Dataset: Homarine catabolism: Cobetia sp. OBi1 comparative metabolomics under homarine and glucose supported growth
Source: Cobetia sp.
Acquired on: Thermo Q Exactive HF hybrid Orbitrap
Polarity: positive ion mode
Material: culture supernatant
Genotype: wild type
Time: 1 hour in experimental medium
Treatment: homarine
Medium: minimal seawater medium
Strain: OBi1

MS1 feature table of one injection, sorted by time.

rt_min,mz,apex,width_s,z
7.48,137.970,1.6e5,9,-
7.50,354.052,1.3e5,13,-
7.50,126.105,1.3e5,10,-
7.50,131.118,1.2e5,264,-
7.50,227.385,1.1e5,10,-
7.50,112.062,9.4e4,13,-
7.50,105.045,8.6e4,17,-
7.50,256.264,7.6e4,10,-
7.51,150.027,1.1e5,24,-
7.51,312.196,9.3e4,12,-
7.51,294.124,7.5e4,49,-
7.53,241.111,1.6e5,57,-
7.53,138.141,1.2e5,7,-
7.53,279.060,9.5e4,47,-
7.53,492.325,8.1e4,12,-
7.54,290.269,8.4e4,4,-
7.54,383.400,7.0e4,27,-
7.56,133.072,2.1e5,13,-
7.56,155.054,1.8e5,14,-
7.56,98.097,8.6e4,116,-
7.56,123.092,6.1e4,8,-
7.56,98.985,5.5e4,5,-
7.57,111.056,1.1e5,73,-
7.57,515.161,6.3e4,33,-
7.57,166.059,5.3e4,16,-
7.59,186.113,1.4e5,18,-
7.59,67.042,6.0e4,26,-
7.60,242.106,7.1e4,6,-
7.60,468.147,6.9e4,13,-
7.60,166.098,4.6e4,31,-
7.60,215.088,4.5e4,11,-
7.60,460.270,4.0e4,24,-
7.62,446.215,6.6e4,13,-
7.62,261.121,5.8e4,37,-
7.63,241.155,6.8e4,42,-
7.63,224.100,4.1e4,14,-
7.63,339.182,3.7e4,21,-
7.65,182.166,9.4e4,75,-
7.65,164.092,7.9e4,18,-
7.65,240.143,5.9e4,6,-
7.65,100.051,5.3e4,14,-
7.66,225.208,9.7e4,44,-
7.66,132.066,4.7e4,9,-
7.66,244.191,4.5e4,5,-
7.66,88.051,4.3e4,15,-
7.66,680.481,2.7e4,12,-
7.68,112.040,1.2e5,14,-
7.68,250.051,1.0e5,84,-
7.68,127.062,3.5e4,23,-
7.68,244.264,3.3e4,31,-
7.69,216.113,3.7e4,30,-
7.69,154.087,2.9e4,12,-
7.71,116.107,8.6e4,128,-
7.71,114.055,5.3e4,12,-
7.71,263.092,2.9e4,30,-
7.72,121.040,1.5e5,10,-
7.72,329.280,5.1e4,48,-
7.72,112.051,4.9e4,49,-
7.72,92.132,4.1e4,15,-
7.72,236.074,3.6e4,38,-
7.72,195.088,3.2e4,131,-
7.72,123.081,2.9e4,11,-
7.74,124.042,3.7e4,15,-
7.74,114.067,3.4e4,40,-
7.74,140.082,3.2e4,34,-
7.74,81.054,3.1e4,18,-
7.74,451.198,2.6e4,26,-
7.74,407.051,2.5e4,19,-
7.75,93.045,6.5e4,19,-
7.75,268.155,4.7e4,35,-
7.75,242.223,4.4e4,18,-
7.75,137.970,3.3e4,5,-
7.77,138.137,1.1e5,17,-
7.77,166.050,5.5e4,25,-
7.77,376.141,4.9e4,79,-
7.77,411.990,4.5e4,32,-
7.77,238.108,3.6e4,16,-
7.77,173.092,3.5e4,25,-
7.77,136.087,3.0e4,7,-
7.77,361.184,3.0e4,32,-
7.77,247.167,2.4e4,18,-
7.78,93.138,1.2e5,17,-
7.78,202.098,1.2e5,147,-
7.78,286.160,3.9e4,35,-
7.78,230.140,3.5e4,43,-
7.78,137.130,3.2e4,8,-
7.78,82.066,2.5e4,16,-
7.78,708.512,2.4e4,18,-
7.78,161.092,2.4e4,13,-
7.78,162.077,2.2e4,8,-
7.78,136.076,2.1e4,4,-
7.80,185.069,5.0e4,12,-
7.80,141.139,3.9e4,120,-
7.80,129.103,2.8e4,13,-
7.80,134.072,2.8e4,18,-
7.80,327.206,2.6e4,6,-
7.80,141.066,2.4e4,9,-
7.80,227.212,2.3e4,14,-
7.80,213.160,2.2e4,4,-
7.80,221.017,2.1e4,5,-
